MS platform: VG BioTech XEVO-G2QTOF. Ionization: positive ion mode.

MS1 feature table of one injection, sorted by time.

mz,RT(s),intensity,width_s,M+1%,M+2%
113.019,399,4.2e2,1,-,-
137.987,399,5.4e2,1,12,-
199.988,399,6.2e2,6,-,-
141.984,399,4.7e2,1,-,-
111.523,399,7.4e2,1,-,-
227.124,400,6.8e2,1,-,-
171.150,400,5.2e2,1,-,-
90.510,400,4.0e2,1,-,-
159.966,400,3.7e2,2,-,-
154.993,400,3.5e2,1,-,-
98.512,400,4.0e2,1,-,-
113.964,401,5.3e2,3,-,-
137.986,401,3.8e2,1,-,-
158.004,401,4.8e2,10,-,-
91.505,402,3.5e2,0,-,-
156.966,402,5.2e2,3,-,-
112.520,403,5.9e2,1,-,-
169.976,403,4.7e2,2,-,-
130.009,403,3.8e2,1,-,-
159.966,403,3.4e2,1,-,-
113.017,403,4.2e2,3,-,-
102.128,404,3.2e2,1,-,-
156.967,404,3.5e2,1,-,-
199.988,404,5.4e2,3,-,-
91.506,405,3.6e2,1,-,-
241.885,405,3.5e2,3,26,-
90.509,405,5.4e2,1,-,-
110.522,405,5.0e2,7,-,-
96.962,408,5.0e2,3,-,-
98.513,408,4.0e2,5,-,-
199.991,408,4.0e2,3,15,-
147.973,408,3.3e2,1,-,-
171.152,408,3.5e2,1,-,-
171.994,408,5.1e2,6,-,-
186.983,408,3.5e2,1,-,-
143.961,409,3.8e2,0,-,-
91.506,409,3.2e2,2,-,-
186.983,409,4.6e2,1,-,-
159.964,410,3.6e2,1,-,-
112.520,410,4.7e2,1,-,-
98.512,410,4.3e2,2,-,-
141.983,410,4.0e2,5,-,-
171.149,411,4.5e2,3,-,-
98.515,411,4.5e2,1,-,-
91.507,412,3.1e2,1,-,-
187.958,412,3.4e2,0,-,-
113.018,412,4.4e2,2,-,-
199.987,412,6.0e2,2,-,-
154.991,412,5.9e2,4,-,-
258.887,412,3.4e2,1,-,-
113.962,413,3.9e2,2,-,-
137.988,413,4.2e2,5,-,-
223.989,413,3.2e2,1,-,-
171.993,414,5.3e2,3,-,-
113.018,414,5.1e2,1,-,-
113.965,415,5.8e2,1,-,-
110.521,415,4.4e2,0,-,-
159.964,415,4.4e2,2,-,-
241.885,415,5.0e2,1,-,-
169.978,415,5.7e2,3,22,-
141.984,415,4.0e2,2,-,-
98.513,415,3.5e2,1,-,-
186.983,415,4.1e2,2,-,-
130.008,416,3.1e2,1,-,-
113.018,416,4.7e2,1,-,-
91.503,416,3.8e2,2,-,-
156.967,416,3.5e2,2,-,-
98.513,417,3.5e2,1,-,-
90.504,417,5.3e2,1,-,-
156.991,417,3.6e2,2,-,-
182.961,417,3.7e2,1,-,-
199.990,417,4.5e2,3,-,-
111.985,417,3.1e2,5,-,-
140.994,417,3.7e2,1,-,-
228.200,418,4.7e2,1,-,-
159.965,418,4.3e2,4,-,-
171.993,418,4.8e2,2,-,-
171.150,419,3.7e2,4,-,-
156.967,419,3.4e2,5,-,-
186.982,419,4.9e2,2,-,-
201.976,420,3.2e2,1,-,-
171.995,420,5.4e2,3,-,-
98.513,420,3.3e2,1,-,-
158.004,420,4.4e2,3,-,-
193.160,420,3.5e2,1,-,-
175.148,420,3.3e2,1,-,-
159.962,421,4.1e2,1,-,-
112.520,422,4.6e2,4,-,-
91.505,422,3.7e2,2,-,-
110.524,422,3.6e2,0,-,-
171.993,422,4.7e2,2,-,-
241.885,422,4.6e2,1,-,-
111.518,423,6.1e2,1,-,-
175.147,423,3.5e2,1,-,-
182.961,423,3.1e2,1,-,-
199.991,423,3.5e2,1,-,-
201.975,424,4.1e2,1,-,-
115.966,424,3.3e2,1,-,-
159.965,424,4.4e2,0,-,-
211.171,424,3.8e2,1,-,-
193.160,424,3.4e2,1,-,-
91.504,424,3.2e2,2,-,-
113.018,425,4.9e2,2,-,-
241.885,425,4.6e2,1,-,-
175.149,425,4.8e2,1,-,-
199.988,426,4.3e2,1,-,-
186.983,426,3.8e2,1,-,-
113.965,426,4.9e2,1,-,-
113.017,426,4.2e2,2,-,-
111.987,427,3.1e2,1,-,-
156.962,427,4.0e2,1,-,-
156.967,427,4.4e2,3,-,-
110.522,428,4.1e2,1,-,-
182.964,428,3.9e2,3,-,-
201.976,428,3.2e2,3,-,-
241.881,428,3.3e2,1,-,-
186.982,429,5.1e2,1,-,-
112.520,429,4.4e2,1,-,-
102.129,429,3.4e2,3,-,-
110.522,429,3.9e2,1,-,-
112.521,430,4.2e2,1,-,-
98.512,430,3.7e2,1,-,-
171.150,430,3.4e2,2,-,-
89.502,430,3.2e2,1,-,-
113.018,431,5.3e2,1,-,-
115.965,431,3.4e2,1,-,-
112.521,431,5.8e2,1,-,-
90.498,431,4.1e2,1,-,-
110.522,431,3.9e2,3,-,-
91.504,431,4.8e2,4,-,-
186.980,432,3.5e2,2,-,-
171.994,433,5.9e2,4,-,-
98.512,433,4.2e2,2,-,-
156.992,433,3.6e2,2,-,-
137.988,433,4.7e2,1,-,-
140.996,433,3.5e2,1,-,-
159.965,434,3.1e2,1,-,-
158.001,434,4.6e2,2,-,-
186.980,434,3.6e2,2,-,-
171.147,434,3.4e2,1,-,-
96.961,434,3.2e2,3,-,-
141.984,434,4.8e2,2,-,-
156.990,434,4.1e2,1,-,-
98.514,435,3.1e2,1,-,-
91.506,435,4.2e2,1,-,-
241.886,435,3.8e2,2,-,-
130.008,435,3.6e2,1,-,-
258.280,435,3.3e2,3,19,-
143.960,435,3.4e2,0,-,-
158.004,435,4.8e2,3,-,-
102.129,435,3.8e2,1,-,-
186.985,436,3.7e2,1,-,-
199.988,436,5.3e2,5,-,-
156.966,436,4.4e2,2,-,-
91.504,436,4.2e2,1,-,-
171.151,436,3.7e2,4,-,-
90.500,436,3.3e2,1,-,-
186.981,437,3.1e2,2,-,-
140.999,438,4.9e2,2,-,-
110.522,438,4.5e2,2,-,-
241.883,438,3.2e2,2,-,-
159.965,438,4.9e2,2,-,-
90.509,438,4.1e2,2,-,-
186.985,438,4.2e2,3,-,-
214.090,439,5.3e2,3,-,-
91.506,439,3.6e2,1,-,-
96.961,439,3.2e2,1,-,-
98.512,439,3.2e2,3,-,-
186.982,440,4.5e2,2,-,-
171.994,440,5.0e2,4,-,-
169.977,440,5.7e2,1,-,-
214.092,440,4.3e2,1,-,-
214.089,441,3.9e2,1,-,-
110.524,441,4.0e2,0,-,-
159.966,442,4.0e2,1,-,-
137.988,442,7.2e2,1,-,-
228.269,442,3.8e2,0,-,-
241.889,442,3.3e2,1,-,-
186.985,442,3.1e2,3,-,-
96.962,442,3.2e2,1,-,-
223.987,442,3.2e2,1,-,-
214.092,443,3.9e2,1,-,-
112.520,443,4.8e2,1,-,-
186.980,443,3.6e2,1,-,-
156.966,443,3.2e2,2,-,-
158.006,443,4.0e2,3,-,-
90.502,443,5.0e2,1,-,-
113.020,443,5.0e2,1,-,-
228.269,444,5.7e2,1,-,-
140.998,444,3.5e2,1,-,-
156.968,444,3.6e2,3,-,-
171.145,444,3.4e2,1,-,-
199.989,444,4.8e2,2,-,-
156.991,444,3.6e2,3,-,-
241.882,444,3.1e2,1,-,-
223.990,444,3.6e2,0,-,-
99.514,445,3.2e2,1,-,-
90.505,445,7.4e2,1,-,-
158.003,445,3.3e2,1,-,-
186.981,445,3.6e2,1,-,-
171.996,445,5.3e2,3,-,-
228.269,446,7.0e2,3,-,-
102.129,446,4.1e2,1,-,-
171.992,446,3.9e2,3,-,-
140.995,446,3.3e2,1,-,-
223.991,447,3.1e2,2,-,-
284.910,447,3.7e2,1,-,-
139.992,447,4.8e2,1,-,-
110.522,447,4.3e2,1,-,-
91.505,448,4.5e2,1,-,-
201.978,448,3.2e2,1,-,-
154.993,448,3.8e2,1,-,-
102.129,448,4.5e2,1,-,-
169.978,449,7.0e2,7,-,-
139.985,449,4.7e2,1,-,-
199.990,449,4.5e2,3,-,-
159.965,449,3.3e2,1,-,-
223.991,449,4.1e2,0,-,-
89.503,449,3.8e2,1,-,-
158.004,450,4.4e2,4,-,-
110.522,450,4.7e2,1,-,-
171.996,450,4.1e2,1,-,-
140.998,450,4.4e2,1,-,-
98.513,451,4.1e2,1,-,-
91.506,451,5.0e2,1,-,-
137.989,451,4.0e2,3,-,-
156.991,451,3.5e2,1,-,-
241.885,451,3.7e2,1,-,-
99.513,451,3.3e2,1,-,-
115.966,451,3.3e2,2,-,-
171.150,451,4.1e2,1,-,-
199.986,452,4.0e2,1,-,-
154.968,452,3.3e2,1,-,-
171.994,452,4.4e2,3,-,-
113.965,452,4.5e2,1,-,-
98.513,452,4.3e2,1,-,-
154.992,452,5.0e2,3,-,-
169.974,452,3.3e2,1,-,-
186.984,452,4.6e2,1,-,-
140.997,452,3.3e2,2,-,-
171.153,453,3.1e2,1,-,-
91.508,453,3.7e2,1,-,-
186.980,453,4.0e2,1,-,-
110.524,453,3.6e2,2,-,-
201.978,453,3.3e2,4,-,-
98.514,453,4.2e2,1,-,-
158.004,454,3.9e2,1,-,-
102.129,454,3.8e2,2,-,-
154.992,454,5.2e2,3,-,-
199.990,454,4.3e2,5,-,-
113.965,454,4.5e2,3,-,-
140.996,454,4.3e2,2,-,-
91.504,455,5.0e2,1,-,-
171.149,455,3.3e2,2,-,-
241.884,455,4.3e2,1,-,-
111.518,456,4.9e2,1,-,-
141.981,456,4.5e2,1,-,-
282.911,456,3.3e2,1,-,-
137.988,456,3.8e2,2,-,-
110.521,456,4.1e2,2,-,-
91.505,456,4.3e2,1,-,-
171.994,456,3.7e2,2,-,-
112.520,456,4.9e2,3,-,-
90.503,457,6.4e2,1,-,-
140.992,457,4.0e2,0,-,-
156.992,457,3.2e2,2,-,-
171.148,457,3.5e2,1,-,-
154.991,458,4.7e2,5,-,-
159.964,458,3.2e2,2,-,-
98.513,459,4.3e2,2,-,-
137.989,459,3.4e2,1,-,-
99.515,459,3.2e2,1,-,-
158.004,459,5.2e2,2,-,-
171.149,459,3.5e2,1,-,-
282.911,459,3.1e2,1,-,-
110.521,459,4.5e2,3,-,-
90.502,459,3.6e2,1,-,-
156.967,459,3.3e2,3,-,-
143.959,460,3.3e2,2,-,-
113.016,460,3.9e2,1,-,-
90.503,460,6.5e2,1,-,-
154.991,460,5.1e2,10,-,-
137.989,461,3.9e2,1,-,-
182.963,461,3.2e2,2,-,-
112.522,461,3.6e2,2,-,-
91.505,461,4.5e2,1,-,-
98.514,461,3.9e2,3,-,-
171.994,461,4.3e2,5,-,-
113.018,462,6.7e2,3,-,-
186.983,462,4.2e2,2,-,-
199.990,462,3.6e2,1,-,-
171.152,462,3.2e2,3,-,-
147.973,462,3.7e2,1,-,-
113.965,462,4.9e2,1,-,-
245.077,463,5.9e2,2,-,-
178.058,463,4.5e2,2,-,-
112.522,463,4.6e2,1,-,-
90.501,463,3.9e2,1,-,-
156.966,463,3.2e2,1,-,-
98.514,463,4.2e2,1,-,-
137.989,463,3.6e2,2,-,-
186.982,464,4.4e2,1,-,-
182.986,464,7.6e2,4,-,-
109.524,464,3.8e2,1,-,-
91.506,465,5.5e2,2,-,-
171.991,465,3.7e2,1,-,-
115.965,465,3.5e2,1,-,-
150.027,465,4.7e2,1,-,-
112.520,466,4.4e2,6,-,-
141.984,466,5.1e2,0,-,-
96.962,466,3.2e2,2,-,-
169.978,466,6.3e2,10,-,-
158.005,466,3.7e2,2,-,-
140.996,466,3.2e2,3,-,-
223.990,466,3.1e2,1,-,-
91.503,467,3.9e2,3,-,-
199.986,467,4.3e2,3,-,-
178.060,467,3.6e2,1,-,-
241.886,467,3.9e2,3,-,-
158.002,468,3.8e2,2,-,-
199.989,469,4.7e2,2,-,-
137.988,469,4.3e2,2,-,-
182.986,469,7.0e2,10,-,-
156.990,469,3.8e2,3,-,-
158.004,470,4.6e2,1,-,-
171.992,470,3.4e2,3,-,-
110.522,470,4.7e2,2,-,-
282.914,470,3.3e2,1,-,-
113.017,470,7.3e2,1,-,-
91.502,471,5.3e2,1,-,-
91.506,471,4.7e2,1,-,-
137.988,471,4.7e2,3,-,-
143.962,471,3.4e2,1,-,-
96.961,471,3.2e2,1,-,-
141.984,472,4.2e2,2,-,-
140.996,472,3.7e2,1,-,-
171.150,472,4.1e2,2,-,-
156.993,472,3.1e2,3,-,-
186.979,473,3.8e2,1,-,-
90.500,473,3.5e2,2,-,-
199.990,473,4.5e2,1,-,-
182.990,473,4.0e2,1,-,-
91.505,473,5.1e2,1,-,-
156.990,473,3.1e2,1,-,-
113.018,474,6.9e2,2,-,-
241.883,474,4.2e2,1,-,-
171.992,474,3.9e2,2,-,-
98.513,474,5.0e2,1,-,-
199.988,474,3.4e2,3,23,-
201.976,474,3.8e2,0,-,-
112.520,474,5.9e2,3,-,-
169.976,475,4.2e2,1,-,-
172.171,475,3.5e2,1,-,-
113.965,475,4.2e2,3,-,-
171.995,475,4.2e2,1,-,-
199.993,475,3.7e2,1,-,-
174.958,475,3.3e2,2,-,-
137.990,475,5.2e2,1,-,-
110.522,476,3.8e2,3,-,-
141.986,476,3.7e2,2,-,-
241.886,476,3.6e2,2,-,-
284.914,476,3.2e2,1,-,-
158.005,477,5.2e2,2,-,-
186.984,478,6.5e2,2,-,-
110.524,478,3.7e2,1,-,-
337.276,479,3.8e2,3,-,-
156.970,479,3.1e2,1,-,-
156.992,479,3.1e2,1,-,-
199.990,480,4.1e2,2,-,-
110.524,480,5.5e2,0,-,-
171.994,480,4.1e2,1,-,-
284.912,480,4.2e2,1,-,-
91.507,481,3.5e2,1,-,-
102.127,481,4.3e2,1,-,-
115.964,481,3.1e2,1,-,-
130.009,482,4.7e2,1,-,-
140.997,482,4.4e2,1,-,-
169.980,482,5.1e2,3,-,-
241.885,482,3.6e2,2,-,-
137.988,482,5.3e2,1,-,-
99.514,482,3.7e2,1,-,-
199.990,482,3.6e2,3,-,-
186.981,482,3.5e2,2,-,-
91.505,482,5.4e2,2,-,-
98.513,482,3.7e2,1,-,-
199.986,482,3.1e2,3,-,-
141.960,483,7.4e2,4,-,-
171.152,483,3.3e2,3,-,-
99.512,483,3.2e2,1,-,-
171.149,483,4.2e2,1,-,-
114.017,484,3.2e2,1,-,-
223.990,484,4.3e2,1,-,-
169.978,484,4.2e2,3,-,-
182.964,484,3.5e2,1,-,-
143.961,485,6.0e2,1,-,-
110.526,485,3.6e2,1,-,-
154.992,485,4.5e2,3,-,-
186.982,485,4.7e2,4,-,-
91.505,485,4.5e2,2,-,-
154.990,485,5.3e2,1,-,-
